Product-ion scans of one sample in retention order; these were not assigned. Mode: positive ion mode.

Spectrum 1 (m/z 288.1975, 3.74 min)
Ion m/z,Rel. Int.
55.055,54
72.082,899
86.098,404
112.080,34
129.104,999
132.104,146
143.120,57
157.100,405
211.804,39

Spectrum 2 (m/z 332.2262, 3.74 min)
Ion m/z,Rel. Int.
55.055,43
56.051,102
69.071,52
70.066,128
72.082,392
74.061,197
84.046,46
86.098,187
101.073,189
111.069,38
116.073,361
121.103,75
125.862,36
128.109,183
129.104,59
139.114,107
150.077,35
159.831,35
172.082,58
173.131,999
187.147,37
189.108,101
201.127,400
203.131,171
250.854,41
259.194,165

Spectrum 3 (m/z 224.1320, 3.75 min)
Ion m/z,Rel. Int.
53.040,21
58.066,160
60.082,88
72.938,13
77.040,18
79.055,263
84.939,16
91.056,193
93.071,634
95.051,44
103.055,28
105.046,38
113.965,22
119.051,87
121.067,224
128.040,13
155.977,19
159.971,17
165.057,405
177.192,13
177.959,19
200.975,28
212.958,15
224.131,999

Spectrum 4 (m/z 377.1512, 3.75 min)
Ion m/z,Rel. Int.
57.035,97
61.029,56
69.035,120
71.050,54
75.045,49
81.035,57
86.098,43
99.046,60
120.082,45
137.062,44
147.082,40
172.089,262
198.070,63
200.085,64
216.080,150
217.029,38
243.091,719
338.388,41
377.151,999

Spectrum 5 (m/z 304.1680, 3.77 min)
Ion m/z,Rel. Int.
55.055,109
69.035,48
69.071,33
72.082,999
101.061,36
111.118,54
113.061,109
118.067,26
121.103,26
127.077,40
127.088,35
130.066,50
132.083,86
135.884,26
139.113,29
144.083,76
146.062,211
159.094,104
170.062,39
180.891,29
185.121,31
188.073,642
205.100,476
226.897,61
269.142,46
287.144,60
295.706,33
304.170,198

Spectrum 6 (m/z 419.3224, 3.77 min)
Ion m/z,Rel. Int.
57.071,473
71.087,999
72.082,91
84.082,50
85.103,537
127.149,62
149.026,856
250.276,48

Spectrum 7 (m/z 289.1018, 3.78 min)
Ion m/z,Rel. Int.
55.055,12
72.082,180
73.085,20
81.071,12
86.098,64
119.087,10
123.045,32
129.104,145
130.108,26
132.104,36
149.063,11
157.100,65
158.103,24
167.063,13
243.095,21
262.090,17
272.075,16
289.101,999

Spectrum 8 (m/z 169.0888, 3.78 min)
Ion m/z,Rel. Int.
67.056,24
69.035,32
79.055,95
81.071,527
95.087,50
99.082,37
109.067,999
111.046,186
123.082,565
127.077,114
141.093,55
141.140,38
151.078,34
169.089,115

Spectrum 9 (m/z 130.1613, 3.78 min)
Ion m/z,Rel. Int.
57.071,70
71.930,45
72.938,20
74.025,120
74.098,91
78.000,27
78.999,12
84.046,34
84.082,40
85.066,24
86.098,14
87.005,100
88.113,429
89.941,47
107.952,45
112.078,14
113.966,23
125.963,19
130.161,999

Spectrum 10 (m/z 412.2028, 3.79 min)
Ion m/z,Rel. Int.
58.997,50
59.073,57
100.119,58
100.910,53
103.056,87
129.072,194
131.051,260
137.062,999
145.067,85
147.817,67
151.078,107
157.067,97
163.078,602
175.078,532
179.073,264
185.063,71
189.093,103
191.075,80
205.088,167
207.102,72
209.083,87
220.219,67
235.100,705
271.203,65
283.071,65
311.132,195

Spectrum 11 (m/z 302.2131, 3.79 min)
Ion m/z,Rel. Int.
55.055,46
72.082,999
86.098,231
91.056,29
91.099,24
124.079,29
132.104,48
135.963,30
143.120,540
157.136,58
171.116,363

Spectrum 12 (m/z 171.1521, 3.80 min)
Ion m/z,Rel. Int.
55.055,178
71.930,71
72.022,31
72.045,879
72.082,38
72.938,36
79.055,41
83.087,317
89.072,824
89.941,216
93.071,58
107.088,51
107.952,120
111.046,110
111.082,46
125.963,39
130.968,215
148.979,390
171.152,999

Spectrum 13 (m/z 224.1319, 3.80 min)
Ion m/z,Rel. Int.
53.040,14
58.066,140
60.082,77
79.055,223
91.056,195
93.071,664
95.051,53
103.056,33
105.046,32
113.966,30
119.051,64
121.067,205
122.063,15
155.977,39
164.073,35
165.057,387
200.975,30
224.131,999

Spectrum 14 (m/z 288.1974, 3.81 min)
Ion m/z,Rel. Int.
55.917,42
58.054,49
72.082,999
86.098,211
129.104,990
132.104,253
157.099,396
176.016,73

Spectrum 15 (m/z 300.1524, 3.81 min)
Ion m/z,Rel. Int.
67.055,146
69.071,63
71.050,78
79.056,53
81.071,624
84.082,197
95.087,316
99.046,108
102.093,763
103.022,61
103.096,65
115.041,88
123.119,328
137.135,290
155.146,73
159.067,81
176.990,64
193.142,534
202.111,168
216.126,164
247.064,111
247.103,87
265.114,999

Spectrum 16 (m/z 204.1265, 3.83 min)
Ion m/z,Rel. Int.
79.055,35
80.946,22
81.071,228
99.082,42
109.066,999
111.046,100
123.082,282
127.077,40
141.093,80
151.078,27
169.088,755
187.100,94

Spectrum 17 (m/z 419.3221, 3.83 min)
Ion m/z,Rel. Int.
57.071,596
71.087,869
72.082,106
85.102,632
86.098,51
107.051,52
127.150,95
149.026,999
196.166,47
294.190,53
337.992,54

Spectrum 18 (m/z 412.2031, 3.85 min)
Ion m/z,Rel. Int.
91.056,65
103.056,96
105.072,53
117.072,43
121.067,41
122.038,68
129.072,143
131.051,201
137.062,999
138.911,33
147.083,44
151.078,121
157.068,65
160.055,47
163.078,545
175.078,569
179.073,221
189.094,103
191.073,69
205.089,116
209.084,110
228.145,42
235.100,615
311.132,125
329.142,74
341.142,52

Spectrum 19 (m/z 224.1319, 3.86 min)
Ion m/z,Rel. Int.
58.066,144
60.082,92
77.040,21
79.055,201
91.056,171
93.071,635
95.050,41
103.056,36
105.046,28
113.965,37
114.950,27
119.051,78
121.067,185
141.961,16
155.977,25
159.972,20
165.057,340
177.959,16
196.928,14
200.975,41
221.748,13
224.131,999

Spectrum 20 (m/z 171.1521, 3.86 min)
Ion m/z,Rel. Int.
55.055,235
71.930,87
72.046,908
79.055,36
83.087,282
89.072,866
89.941,265
93.072,32
100.113,28
107.087,52
107.952,122
107.959,37
111.046,96
111.082,60
125.098,39
125.963,48
130.968,230
135.082,36
148.979,481
171.152,999

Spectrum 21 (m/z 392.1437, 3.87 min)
Ion m/z,Rel. Int.
54.013,50
70.066,68
77.015,62
86.097,80
91.056,63
142.916,58
161.062,987
161.098,216
185.098,56
189.057,75
189.094,570
207.105,833
207.822,79
217.089,155
221.068,82
229.159,74
235.100,999
249.062,176
289.235,77
293.087,91
329.112,74

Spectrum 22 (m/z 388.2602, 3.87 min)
Ion m/z,Rel. Int.
89.061,999
102.923,50
133.088,528
177.115,178
198.061,47
209.267,40
314.231,43
315.095,41
371.233,372

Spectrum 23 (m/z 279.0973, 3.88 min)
Ion m/z,Rel. Int.
57.071,32
58.066,46
68.051,16
81.071,28
91.056,17
92.051,83
98.069,19
103.056,28
108.046,106
120.083,316
122.073,21
124.089,153
149.026,615
156.014,52
158.980,15
171.127,16
173.054,33
201.049,243
204.047,146
213.117,20
219.060,372
279.097,999

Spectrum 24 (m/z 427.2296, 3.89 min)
Ion m/z,Rel. Int.
107.051,22
108.083,97
120.083,54
121.090,22
123.046,123
136.077,31
138.093,240
154.088,36
162.093,32
168.105,103
180.105,999
230.121,26
274.148,21
290.143,188
305.190,48
427.229,32

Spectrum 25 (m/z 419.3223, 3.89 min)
Ion m/z,Rel. Int.
57.071,400
70.066,40
71.087,999
85.102,426
86.098,91
121.031,40
125.902,35
149.026,800
276.126,42

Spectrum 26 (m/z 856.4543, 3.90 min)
Ion m/z,Rel. Int.
55.055,29
70.066,999
72.082,217
84.046,59
86.000,41
86.058,26
86.098,166
87.057,41
102.057,77
127.089,248
155.084,590
186.127,83
187.074,29
215.144,33
256.133,66
284.128,381
316.835,33
337.159,31
369.218,83
397.215,71
486.924,33
610.328,56
643.339,325
643.922,35
709.397,42

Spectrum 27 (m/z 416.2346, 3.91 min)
Ion m/z,Rel. Int.
50.039,43
55.019,42
70.066,63
81.071,352
84.082,186
99.046,255
102.093,182
107.051,70
108.136,55
111.046,54
115.041,195
121.030,63
123.119,277
133.066,52
145.051,238
159.068,343
202.110,403
203.004,55
216.126,610
248.725,56
256.143,54
378.738,57
416.233,999

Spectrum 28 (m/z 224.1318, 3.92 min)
Ion m/z,Rel. Int.
53.040,14
58.066,144
60.082,83
77.040,25
79.055,225
91.056,208
93.071,689
95.051,50
103.055,28
105.046,39
113.965,32
119.051,82
121.067,234
141.961,17
155.977,32
165.057,399
200.976,30
224.131,999

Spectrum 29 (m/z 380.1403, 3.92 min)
Ion m/z,Rel. Int.
50.957,51
54.075,49
93.980,62
97.066,140
120.083,94
122.856,59
123.046,647
128.072,57
137.026,295
137.062,228
147.046,147
149.062,77
153.058,66
177.058,347
189.057,164
205.052,412
211.078,147
239.074,220
253.090,73
257.084,310
281.085,109
285.800,70
299.095,690
309.080,132
317.107,92
327.091,999
335.116,197
345.101,510

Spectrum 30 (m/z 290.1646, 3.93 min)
Ion m/z,Rel. Int.
81.071,180
99.081,37
101.061,277
102.093,85
109.066,494
111.046,250
121.103,202
123.045,37
123.082,127
123.119,106
127.077,325
129.057,50
139.114,282
141.093,34
143.096,41
145.050,41
167.109,199
169.088,999
173.099,44
176.117,46
181.125,48
185.120,194
191.110,81
209.120,64
227.131,275
255.127,63
273.137,287
290.165,204

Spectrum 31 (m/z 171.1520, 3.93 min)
Ion m/z,Rel. Int.
55.055,203
57.034,29
71.930,58
72.046,864
79.056,39
83.087,325
89.072,863
89.941,177
93.071,45
107.087,36
107.952,83
111.046,65
111.082,123
125.098,48
130.969,239
141.185,33
148.979,301
153.093,58
171.152,999

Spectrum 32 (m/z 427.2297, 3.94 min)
Ion m/z,Rel. Int.
67.055,25
108.082,95
120.082,44
121.090,33
123.046,161
138.093,278
162.094,37
168.104,87
180.105,999
194.005,38
207.984,25
290.143,230
305.191,63
427.228,70

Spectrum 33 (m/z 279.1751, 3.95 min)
Ion m/z,Rel. Int.
57.071,23
58.066,25
69.071,108
81.071,21
86.098,999
91.056,21
92.051,80
95.062,23
103.056,24
108.046,83
120.083,566
124.089,104
149.026,515
156.014,67
166.089,56
173.054,34
201.049,212
204.047,138
219.060,290
279.173,111

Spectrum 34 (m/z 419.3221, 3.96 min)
Ion m/z,Rel. Int.
57.071,590
70.066,96
71.087,934
85.102,605
86.098,94
116.072,108
121.030,81
123.046,62
127.149,53
130.067,54
136.078,142
141.105,66
149.026,999
159.094,50
245.143,50
245.944,49
276.127,51
390.019,55

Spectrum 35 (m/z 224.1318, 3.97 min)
Ion m/z,Rel. Int.
53.040,17
58.066,122
60.082,87
77.040,24
79.055,200
85.951,12
91.055,146
93.071,571
95.050,40
96.939,13
97.970,17
103.056,26
105.047,12
113.965,24
119.051,84
121.067,185
122.148,12
141.961,21
155.977,39
165.057,333
200.976,17
224.131,999

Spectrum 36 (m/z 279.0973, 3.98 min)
Ion m/z,Rel. Int.
69.071,111
86.098,999
92.051,30
108.046,31
115.077,21
120.083,70
124.089,41
149.026,220
156.014,22
166.089,56
201.049,96
204.047,47
219.060,131
279.097,378

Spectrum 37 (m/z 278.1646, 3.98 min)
Ion m/z,Rel. Int.
55.055,71
57.035,179
58.066,103
69.071,194
79.055,115
79.875,57
91.056,140
97.066,852
101.061,100
105.071,104
109.067,129
115.077,999
123.082,104
125.062,165
133.147,61
137.098,64
171.128,89
207.105,86
233.136,110
243.126,186
278.167,80

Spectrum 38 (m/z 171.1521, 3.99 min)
Ion m/z,Rel. Int.
55.055,253
56.950,28
71.930,55
72.045,994
79.055,44
83.050,29
83.087,284
89.072,923
89.941,148
93.071,43
95.051,39
97.066,38
100.114,41
107.087,68
107.952,57
111.045,80
111.082,109
125.098,59
130.969,156
148.979,295
153.093,56
171.152,999

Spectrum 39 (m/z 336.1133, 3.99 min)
Ion m/z,Rel. Int.
72.082,55
81.071,30
83.051,28
91.056,34
97.066,35
101.061,59
105.071,23
107.051,102
109.031,23
109.066,42
111.046,26
115.077,29
119.051,52
123.046,999
123.082,58
133.067,113
135.046,123
137.026,171
137.062,41
143.120,59
145.067,30
147.046,25
165.057,100
169.089,47
171.116,24
265.125,138
301.075,41
319.086,116

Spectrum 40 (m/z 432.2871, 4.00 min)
Ion m/z,Rel. Int.
70.066,126
86.098,182
89.061,999
99.001,64
123.046,122
133.088,423
177.114,192
213.128,66
326.211,57
341.007,60
415.260,303
415.308,50

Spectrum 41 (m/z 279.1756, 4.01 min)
Ion m/z,Rel. Int.
69.072,95
86.099,999
92.052,43
97.068,31
108.047,55
120.084,66
124.091,69
149.028,337
156.016,32
166.091,56
173.056,31
201.052,179
204.050,100
219.063,221
279.179,67

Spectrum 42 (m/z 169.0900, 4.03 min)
Ion m/z,Rel. Int.
69.035,181
79.056,107
81.072,462
85.067,88
95.088,43
99.082,98
109.067,999
109.104,38
111.047,603
123.083,538
123.119,34
127.078,359
141.095,47
141.142,37
148.047,22
151.079,116
169.090,322

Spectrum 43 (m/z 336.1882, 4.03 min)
Ion m/z,Rel. Int.
55.019,35
81.072,22
91.056,28
97.067,50
101.062,51
105.036,21
105.072,41
107.052,159
109.067,44
115.078,39
119.052,59
123.047,999
123.083,61
131.052,55
133.068,521
135.047,125
137.026,142
137.063,28
145.068,153
147.048,25
165.058,87
169.090,24
171.085,96
209.101,20
237.096,41
265.128,627
301.076,46
319.088,83

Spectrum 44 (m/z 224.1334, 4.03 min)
Ion m/z,Rel. Int.
53.040,13
56.944,14
58.067,141
60.082,72
77.040,24
79.056,204
81.071,13
91.056,153
93.072,641
95.051,49
103.057,14
105.047,39
113.967,32
119.052,85
121.068,243
141.962,23
154.931,13
159.973,16
165.058,353
200.977,31
215.014,13
224.133,999

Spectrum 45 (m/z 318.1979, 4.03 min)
Ion m/z,Rel. Int.
62.890,31
69.071,118
86.098,999
86.931,33
123.047,257
124.050,129
146.063,178
150.068,41
159.096,45
188.075,337
205.102,393
265.715,35
277.700,44

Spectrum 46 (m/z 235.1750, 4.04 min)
Ion m/z,Rel. Int.
55.056,35
67.056,35
69.071,48
71.051,36
73.066,28
79.056,55
81.072,73
86.098,999
93.072,137
95.088,87
105.072,71
107.088,191
109.104,34
119.088,128
121.104,88
123.083,27
133.104,72
135.120,96
145.105,29
147.120,38
157.105,26
173.137,55
175.115,36
175.152,94
189.169,31
191.148,69
217.164,56
235.175,170

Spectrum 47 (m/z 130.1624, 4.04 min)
Ion m/z,Rel. Int.
57.071,81
67.056,16
71.931,34
72.939,23
74.026,129
74.098,120
84.046,44
84.083,58
85.067,20
87.006,170
88.114,506
89.942,36
107.953,35
113.967,33
120.843,15
130.162,999

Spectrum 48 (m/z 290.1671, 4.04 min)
Ion m/z,Rel. Int.
55.056,40
59.051,59
79.056,38
81.072,137
93.072,50
97.067,37
101.062,289
102.094,49
109.067,448
111.047,252
121.104,225
123.083,221
123.120,94
127.078,332
139.115,252
145.104,46
149.099,78
157.126,62
167.111,149
169.090,999
185.122,180
191.111,55
227.133,440
237.117,48
242.041,32
255.128,84
273.139,275
290.165,242

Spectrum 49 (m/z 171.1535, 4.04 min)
Ion m/z,Rel. Int.
55.056,259
71.050,32
71.931,57
72.046,999
79.056,35
83.087,318
89.073,817
89.942,220
93.072,69
97.067,41
107.088,69
107.953,99
111.047,64
111.083,138
125.099,70
125.964,61
130.970,180
135.084,35
148.981,432
153.095,51
171.153,991

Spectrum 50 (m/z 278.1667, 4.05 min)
Ion m/z,Rel. Int.
55.056,155
57.035,179
59.051,71
69.072,208
79.056,84
91.057,57
95.052,38
97.067,999
101.062,131
105.072,53
109.067,87
115.078,987
117.073,47
123.083,130
125.063,279
137.058,42
141.027,39
143.074,86
165.095,80
169.090,69
181.932,52
214.975,40
233.137,57
243.129,63
278.169,77

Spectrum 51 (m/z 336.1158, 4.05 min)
Ion m/z,Rel. Int.
91.056,25
95.051,26
97.067,42
101.062,53
105.072,78
107.052,201
109.067,30
115.078,40
119.052,31
123.047,534
123.083,55
131.052,106
133.068,765
135.047,76
137.027,73
145.068,256
147.084,65
159.084,27
165.059,72
169.090,28
171.085,153
236.088,40
237.096,73
237.132,35
239.112,40
265.128,999
283.139,56
319.089,59

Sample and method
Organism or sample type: Mus musculus
Instrument: Q Exactive
Study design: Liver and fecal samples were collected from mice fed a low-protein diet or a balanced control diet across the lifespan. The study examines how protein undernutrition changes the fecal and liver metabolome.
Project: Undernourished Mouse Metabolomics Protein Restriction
